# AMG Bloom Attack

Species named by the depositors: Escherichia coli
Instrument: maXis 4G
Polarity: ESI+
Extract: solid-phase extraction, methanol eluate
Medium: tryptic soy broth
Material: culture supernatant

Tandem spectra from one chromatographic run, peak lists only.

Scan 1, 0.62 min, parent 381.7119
# Ion m/z,I(rel)
91.0542,0.08
119.0497,0.10
129.1017,0.27
136.0758,1.00
137.0791,0.08
147.0447,0.09
181.0977,0.14
215.1395,0.18
239.1507,0.12
240.1362,0.11

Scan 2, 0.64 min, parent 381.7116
# Ion m/z,I(rel)
84.0807,0.12
91.0539,0.13
119.0490,0.12
129.1026,0.28
136.0755,1.00
181.0981,0.13
215.1384,0.16
239.1515,0.10
240.1355,0.11
380.1940,0.10

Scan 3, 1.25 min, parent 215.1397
# Ion m/z,I(rel)
84.0412,0.15
84.0812,0.17
86.0975,0.47
126.1266,0.20
141.1039,0.40
157.0746,0.18
169.1344,1.00
197.1293,0.61
198.1381,0.23
200.1361,0.17

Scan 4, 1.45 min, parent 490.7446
# Ion m/z,I(rel)
84.0804,0.03
110.0707,0.11
116.0697,0.16
129.1021,0.11
176.1172,0.04
229.1547,0.03
244.1283,0.05
360.6869,1.00
361.1886,0.43
361.6901,0.08

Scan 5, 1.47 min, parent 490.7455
# Ion m/z,I(rel)
84.0802,0.03
110.0710,0.09
116.0700,0.13
129.1024,0.09
244.1312,0.05
303.1560,0.03
341.1815,0.03
360.6873,1.00
361.1891,0.35
361.6906,0.09

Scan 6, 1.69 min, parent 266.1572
# Ion m/z,I(rel)
103.0537,0.04
120.0808,0.80
121.0837,0.04
126.0930,0.04
166.0863,1.00
199.1053,0.05
219.1498,0.13
221.1611,0.06
249.1645,0.05
266.1544,0.06

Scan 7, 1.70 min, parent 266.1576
# Ion m/z,I(rel)
86.0954,0.03
103.0534,0.03
107.0494,0.03
120.0812,0.77
121.0841,0.10
166.0866,1.00
167.0881,0.08
219.1495,0.04
221.1593,0.04
266.1560,0.08

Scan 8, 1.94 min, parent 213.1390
# Ion m/z,I(rel)
79.0500,0.17
86.0915,0.15
105.0693,1.00
116.0505,0.08
130.0678,0.09
136.0710,0.10
143.9957,0.12
149.0769,0.09
185.1626,0.19
213.1362,0.82

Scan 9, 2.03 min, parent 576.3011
# Ion m/z,I(rel)
110.0715,0.36
155.0924,0.22
217.1209,0.41
245.1291,0.24
266.1256,0.32
314.1719,1.00
331.1626,0.24
419.7198,0.36
428.2149,0.24
576.2977,0.52

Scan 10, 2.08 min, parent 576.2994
# Ion m/z,I(rel)
110.0710,0.27
155.0923,0.23
217.1189,0.32
245.1285,0.20
266.1247,0.31
288.1923,0.26
314.1700,1.00
419.7179,0.30
428.2130,0.21
576.2973,0.53

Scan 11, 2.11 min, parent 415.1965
# Ion m/z,I(rel)
86.0957,0.06
91.0539,0.10
119.0501,0.08
136.0761,1.00
209.1035,0.08
213.1242,0.13
227.1148,0.26
239.1030,0.09
244.1399,0.12
407.2046,0.07

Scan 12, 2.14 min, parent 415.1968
# Ion m/z,I(rel)
76.0384,0.06
91.0540,0.07
119.0488,0.08
136.0756,1.00
137.0788,0.09
227.1135,0.24
239.1042,0.09
244.1405,0.14
273.1423,0.06
407.2018,0.12

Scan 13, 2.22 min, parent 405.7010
# Ion m/z,I(rel)
91.0518,0.10
119.0463,0.10
129.0989,0.17
136.0721,1.00
137.0745,0.09
147.0408,0.13
147.0726,0.13
181.0924,0.13
244.1230,0.41
391.1892,0.07

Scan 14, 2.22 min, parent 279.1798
# Ion m/z,I(rel)
84.0421,0.11
84.0789,0.36
86.0940,0.35
116.0678,1.00
120.0794,0.12
129.0989,0.71
208.1546,0.07
230.1452,0.31
256.1605,0.12
270.1742,0.06

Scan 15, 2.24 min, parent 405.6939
# Ion m/z,I(rel)
84.0762,0.11
91.0502,0.10
119.0443,0.10
120.0755,0.12
129.0974,0.17
136.0697,1.00
147.0374,0.13
147.0695,0.15
181.0902,0.13
244.1189,0.37

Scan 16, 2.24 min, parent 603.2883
# Ion m/z,I(rel)
136.0698,0.14
147.0701,0.22
169.1263,0.12
197.1206,0.11
233.1190,0.09
244.1190,0.77
245.1213,0.09
407.1752,0.12
504.2229,0.08
603.2881,1.00

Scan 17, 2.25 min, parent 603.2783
# Ion m/z,I(rel)
136.0674,0.12
147.0677,0.18
169.1237,0.11
197.1171,0.11
233.1145,0.07
244.1149,0.73
245.1178,0.09
407.1691,0.11
504.2155,0.07
603.2785,1.00

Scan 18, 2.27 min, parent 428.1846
# Ion m/z,I(rel)
84.0379,0.22
86.0895,0.26
101.0627,0.20
110.0628,0.54
183.1352,0.20
217.1024,0.49
269.0867,0.46
296.1393,0.19
380.1423,1.00
397.1354,0.21

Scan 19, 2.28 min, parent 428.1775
# Ion m/z,I(rel)
84.0362,0.24
86.0885,0.27
101.0616,0.23
110.0607,0.53
217.0977,0.53
269.0825,0.42
296.1329,0.24
314.1407,0.19
380.1363,1.00
397.1296,0.20

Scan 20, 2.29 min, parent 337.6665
# Ion m/z,I(rel)
84.0730,0.47
86.0882,0.09
110.0611,0.07
116.0598,1.00
120.0695,0.16
129.0901,0.25
136.0628,0.44
233.1071,0.11
261.1010,0.09
299.1808,0.32

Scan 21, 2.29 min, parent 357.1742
# Ion m/z,I(rel)
84.0352,0.47
84.0707,0.29
86.0867,1.00
102.0434,0.23
129.0878,0.61
130.0343,0.27
148.0441,0.66
213.1240,0.16
226.0941,0.64
339.1651,0.23

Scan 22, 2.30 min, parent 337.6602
# Ion m/z,I(rel)
84.0707,0.39
116.0576,0.93
129.0877,0.26
130.0356,0.21
136.0606,0.47
143.1024,0.82
147.0600,0.24
233.1036,0.26
244.1023,1.00
299.1736,0.25

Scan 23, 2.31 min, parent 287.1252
# Ion m/z,I(rel)
112.0722,0.15
116.0556,1.00
120.0655,0.12
127.0702,0.14
142.0797,0.36
155.0619,0.06
169.0867,0.14
186.1119,0.21
197.0786,0.07
214.1030,0.68

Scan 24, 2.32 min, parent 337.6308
# Ion m/z,I(rel)
130.0309,0.15
136.0558,0.09
143.0973,0.74
147.0554,0.20
171.0886,0.16
227.0703,0.12
233.0953,0.21
244.0944,1.00
245.0968,0.09
261.0859,0.16

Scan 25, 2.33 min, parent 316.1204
# Ion m/z,I(rel)
84.0323,0.32
84.0689,0.20
86.0833,0.18
120.0636,0.22
129.0832,0.39
130.0309,0.24
188.0675,0.18
229.1214,0.30
240.1004,0.26
272.0966,1.00

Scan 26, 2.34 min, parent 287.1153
# Ion m/z,I(rel)
112.0688,0.28
116.0513,1.00
120.0611,0.24
127.0662,0.09
142.0751,0.43
155.0561,0.07
169.0803,0.09
186.1061,0.22
214.0956,0.78
215.0972,0.08

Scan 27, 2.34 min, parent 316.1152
# Ion m/z,I(rel)
84.0294,0.22
84.0665,0.17
102.0386,0.17
120.0614,0.22
129.0815,0.36
130.0278,0.20
188.0645,0.16
229.1181,0.24
240.0968,0.18
272.0909,1.00

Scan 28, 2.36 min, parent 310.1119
# Ion m/z,I(rel)
84.0656,0.14
104.0340,0.80
120.0592,0.15
129.0791,0.10
147.0863,0.15
217.0951,0.18
226.1150,0.10
244.1228,1.00
245.0887,0.13
245.1194,0.09

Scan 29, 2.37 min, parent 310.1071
# Ion m/z,I(rel)
84.0638,0.18
104.0323,0.86
120.0571,0.20
129.0768,0.13
130.0609,0.13
147.0840,0.18
217.0913,0.17
244.1181,1.00
245.0851,0.11
245.1015,0.12

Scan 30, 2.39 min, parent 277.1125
# Ion m/z,I(rel)
84.0261,0.14
84.0633,0.10
86.0777,1.00
130.0213,0.23
147.0442,0.09
169.0978,0.09
183.1105,0.15
211.0993,0.41
227.0544,0.11
244.0774,0.27

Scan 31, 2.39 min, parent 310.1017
# Ion m/z,I(rel)
84.0628,0.17
104.0304,0.81
116.0457,0.20
120.0551,0.23
129.0744,0.13
147.0831,0.17
217.0876,0.14
238.0790,0.11
244.1144,1.00
245.0810,0.11

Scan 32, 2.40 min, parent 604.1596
# Ion m/z,I(rel)
136.0443,0.19
169.0948,0.17
197.0836,0.11
227.0508,0.16
233.0751,0.12
261.0639,0.18
360.1097,0.15
489.1229,0.42
490.1259,0.11
604.1602,1.00

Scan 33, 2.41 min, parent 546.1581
# Ion m/z,I(rel)
116.0418,0.19
136.0422,0.26
143.0830,0.13
233.0714,0.52
261.0598,0.85
262.0630,0.14
268.0998,0.15
279.0650,0.11
376.0947,1.00
377.0976,0.23

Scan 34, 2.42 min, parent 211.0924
# Ion m/z,I(rel)
86.0748,0.08
98.0350,0.02
114.0624,0.05
138.0941,0.05
153.0288,0.02
154.0361,0.14
155.1159,0.03
183.1051,0.09
194.0709,0.01
211.0925,1.00

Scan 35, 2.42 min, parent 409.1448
# Ion m/z,I(rel)
83.0401,0.19
86.0750,0.19
139.0885,0.70
167.0767,0.46
195.0651,1.00
196.0672,0.10
197.0800,0.08
199.1323,0.16
215.0863,0.35
298.1028,0.11

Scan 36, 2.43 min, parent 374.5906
# Ion m/z,I(rel)
84.0218,0.08
84.0583,0.09
147.0741,0.15
167.0379,0.61
185.0436,0.32
215.0286,0.10
217.0767,0.16
233.0343,0.37
244.1019,1.00
245.0978,0.11

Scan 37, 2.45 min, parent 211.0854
# Ion m/z,I(rel)
86.0721,0.11
98.0331,0.05
114.0594,0.03
138.0889,0.05
154.0305,0.13
155.0361,0.02
155.1107,0.04
183.0977,0.12
195.0371,0.02
211.0853,1.00

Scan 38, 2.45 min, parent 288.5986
# Ion m/z,I(rel)
83.0371,0.04
86.0721,0.21
110.0402,1.00
111.0415,0.05
116.0380,0.65
178.0844,0.26
223.0928,0.37
224.0955,0.04
251.0800,0.37
252.0816,0.05

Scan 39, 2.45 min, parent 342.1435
# Ion m/z,I(rel)
86.0719,0.13
183.0982,0.08
211.0855,0.09
229.0911,1.00
230.0932,0.08
342.1442,0.18

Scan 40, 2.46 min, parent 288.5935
# Ion m/z,I(rel)
86.0707,0.26
110.0384,1.00
111.0409,0.05
116.0358,0.73
178.0816,0.22
183.0951,0.04
223.0896,0.41
224.0919,0.05
251.0763,0.47
252.0779,0.06

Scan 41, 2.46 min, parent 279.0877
# Ion m/z,I(rel)
86.0705,1.00
87.0733,0.05
103.0233,0.07
120.0452,0.82
121.0482,0.09
166.0380,0.19
167.0438,0.03
233.0953,0.03
279.0881,0.14

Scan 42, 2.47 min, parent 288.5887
# Ion m/z,I(rel)
86.0691,0.24
110.0365,1.00
111.0389,0.05
116.0340,0.78
117.0368,0.04
178.0780,0.22
223.0856,0.45
224.0888,0.05
251.0719,0.52
252.0744,0.07

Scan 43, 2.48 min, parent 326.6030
# Ion m/z,I(rel)
86.0690,0.39
130.0088,0.13
147.0303,0.24
169.0804,0.25
185.1069,0.42
197.0677,0.18
213.0929,0.20
227.0324,0.16
244.0526,1.00
310.1150,0.17

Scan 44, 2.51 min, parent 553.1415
# Ion m/z,I(rel)
167.0236,0.11
211.0709,0.10
212.0288,0.15
229.0754,0.40
230.0337,0.17
309.0377,0.12
325.0749,0.19
343.0786,0.11
440.0971,0.20
553.1426,1.00

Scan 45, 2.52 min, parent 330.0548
# Ion m/z,I(rel)
86.0641,0.37
116.0279,0.20
120.0368,0.40
128.0596,0.73
143.0657,0.25
148.0071,0.27
185.0973,0.35
217.0522,0.51
245.0258,1.00
268.0702,0.30

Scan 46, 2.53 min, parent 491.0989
# Ion m/z,I(rel)
120.0344,0.04
136.0239,0.26
137.0263,0.02
217.0510,0.02
229.0676,1.00
230.0701,0.12
235.0548,0.11
245.0352,0.05
263.0398,0.05
344.0510,0.06

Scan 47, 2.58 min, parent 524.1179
# Ion m/z,I(rel)
86.0590,0.12
116.0202,0.23
169.0605,0.64
185.0852,0.18
197.0438,1.00
213.0687,0.25
310.0783,0.40
312.0575,0.95
313.0602,0.16
409.1036,0.28

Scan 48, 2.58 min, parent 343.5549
# Ion m/z,I(rel)
86.0587,0.39
112.0382,0.38
116.0202,0.24
132.0436,0.28
142.0359,0.33
156.0258,0.22
169.0334,0.20
186.0550,0.24
214.0368,0.51
229.0571,1.00

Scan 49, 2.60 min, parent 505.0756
# Ion m/z,I(rel)
86.0575,0.06
136.0146,0.22
229.0521,1.00
230.0549,0.10
249.0484,0.12
277.0298,0.04

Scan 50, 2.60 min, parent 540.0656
# Ion m/z,I(rel)
86.0579,0.24
141.0391,0.10
155.0488,0.16
183.0312,0.09
183.0675,0.14
200.0496,0.71
211.0491,0.09
215.0429,1.00
216.0458,0.14
228.0320,0.22

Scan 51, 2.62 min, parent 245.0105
# Ion m/z,I(rel)
98.0125,0.12
120.0225,0.52
121.0220,0.03
148.0034,0.03
152.9916,0.03
153.9996,0.34
155.0021,0.03
172.0281,0.03
217.0280,0.09
245.0105,1.00

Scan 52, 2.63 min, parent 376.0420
# Ion m/z,I(rel)
86.0544,0.15
120.0224,0.67
136.0092,0.08
169.0514,0.11
185.0757,0.15
217.0290,0.23
229.0441,1.00
245.0090,0.16
326.0150,0.08
376.0409,0.29

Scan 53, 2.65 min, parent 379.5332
# Ion m/z,I(rel)
102.0076,0.57
118.0315,1.00
120.0250,0.48
143.0519,0.74
171.0345,0.51
217.0337,0.89
226.9984,0.60
245.0153,0.83
268.0421,0.56
344.0232,0.84

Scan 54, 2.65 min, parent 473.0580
# Ion m/z,I(rel)
120.0254,0.08
217.0337,0.15
218.0365,0.02
229.0495,1.00
230.0524,0.11
245.0160,0.11
376.0509,0.07
473.0590,0.07

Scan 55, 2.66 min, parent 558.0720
# Ion m/z,I(rel)
125.9970,0.02
171.0710,0.04
199.0520,0.03
263.0178,0.33
264.0213,0.06
360.0259,1.00
361.0291,0.20
362.0335,0.02

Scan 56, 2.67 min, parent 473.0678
# Ion m/z,I(rel)
86.0583,0.07
120.0285,0.07
183.0696,0.04
217.0387,0.18
218.0407,0.03
229.0542,1.00
230.0569,0.12
245.0210,0.14
376.0584,0.10
473.0685,0.07

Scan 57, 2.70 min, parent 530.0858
# Ion m/z,I(rel)
120.0328,0.07
127.0356,0.22
155.0196,0.24
229.0636,1.00
230.0660,0.12
274.0462,0.03
302.0298,0.10
376.0731,0.07
399.0440,0.04
530.0862,0.14

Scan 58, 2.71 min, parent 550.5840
# Ion m/z,I(rel)
136.0237,0.27
155.0229,0.18
183.0800,0.09
213.0066,0.11
217.0522,0.14
230.0268,1.00
231.0290,0.11
235.0556,0.16
337.0963,0.13
365.0805,0.19

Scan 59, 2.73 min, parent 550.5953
# Ion m/z,I(rel)
136.0273,0.25
155.0260,0.17
183.0839,0.09
217.0559,0.14
230.0315,1.00
231.0336,0.11
235.0602,0.17
245.0406,0.10
337.1035,0.12
365.0887,0.19

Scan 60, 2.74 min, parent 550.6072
# Ion m/z,I(rel)
136.0293,0.27
155.0293,0.17
183.0880,0.11
217.0601,0.13
230.0363,1.00
231.0352,0.10
235.0658,0.17
245.0457,0.10
337.1100,0.13
365.0960,0.17
